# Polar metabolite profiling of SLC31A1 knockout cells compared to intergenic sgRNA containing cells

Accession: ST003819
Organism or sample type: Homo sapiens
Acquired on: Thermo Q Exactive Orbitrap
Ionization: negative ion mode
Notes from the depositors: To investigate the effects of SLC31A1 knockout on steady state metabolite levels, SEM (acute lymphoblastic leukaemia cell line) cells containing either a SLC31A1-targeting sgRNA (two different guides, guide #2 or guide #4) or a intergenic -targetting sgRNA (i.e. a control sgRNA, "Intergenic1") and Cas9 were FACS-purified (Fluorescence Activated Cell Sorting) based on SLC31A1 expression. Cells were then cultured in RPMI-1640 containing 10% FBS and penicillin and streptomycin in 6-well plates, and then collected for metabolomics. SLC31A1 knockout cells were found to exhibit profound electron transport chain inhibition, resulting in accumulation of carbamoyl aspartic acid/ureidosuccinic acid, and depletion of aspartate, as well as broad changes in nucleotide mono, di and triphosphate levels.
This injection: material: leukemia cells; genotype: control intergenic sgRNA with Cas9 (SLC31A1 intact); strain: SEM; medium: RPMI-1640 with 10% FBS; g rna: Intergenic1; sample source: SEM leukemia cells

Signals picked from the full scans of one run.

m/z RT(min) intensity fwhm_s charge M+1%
401.370 18.11 7.9e5 16 1 12
844.728 18.11 5.9e5 25 1 23
256.927 18.11 3.3e5 18 - -
633.297 18.11 2.9e5 12 2 63
560.317 18.11 2.5e5 13 - -
950.693 18.11 2.3e5 18 - -
362.891 18.11 2.1e5 16 - -
309.951 18.11 1.8e5 10 - -
378.886 18.11 1.8e5 16 - -
211.953 18.11 1.7e5 18 - -
420.864 18.11 1.5e5 17 - -
527.329 18.11 1.2e5 15 - -
312.902 18.11 1.0e5 15 - -
303.902 18.11 8.9e4 24 - -
70.313 18.11 8.7e4 5 - -
632.795 18.13 1.4e6 15 1 13
144.975 18.13 1.4e6 22 - -
348.388 18.13 1.0e6 14 2 65
579.811 18.13 9.8e5 15 1 17
484.850 18.13 6.3e5 17 - -
310.935 18.13 6.1e5 17 - -
908.711 18.13 5.7e5 15 - -
162.966 18.13 4.7e5 20 - -
295.405 18.13 3.6e5 16 - -
190.955 18.13 3.3e5 20 - -
237.932 18.13 3.3e5 20 - -
719.266 18.13 3.1e5 16 2 83
686.280 18.13 3.1e5 10 - -
864.723 18.13 3.0e5 14 - -
162.905 18.13 2.8e5 10 - -
200.957 18.13 2.4e5 30 - -
162.969 18.13 2.3e5 21 - -
389.877 18.13 2.2e5 13 - -
296.919 18.13 2.1e5 17 - -
760.757 18.13 1.9e5 15 - -
789.742 18.13 1.7e5 16 - -
315.402 18.13 1.6e5 15 - -
449.861 18.13 1.6e5 13 - -
356.904 18.13 1.3e5 14 - -
383.889 18.13 1.2e5 17 - -
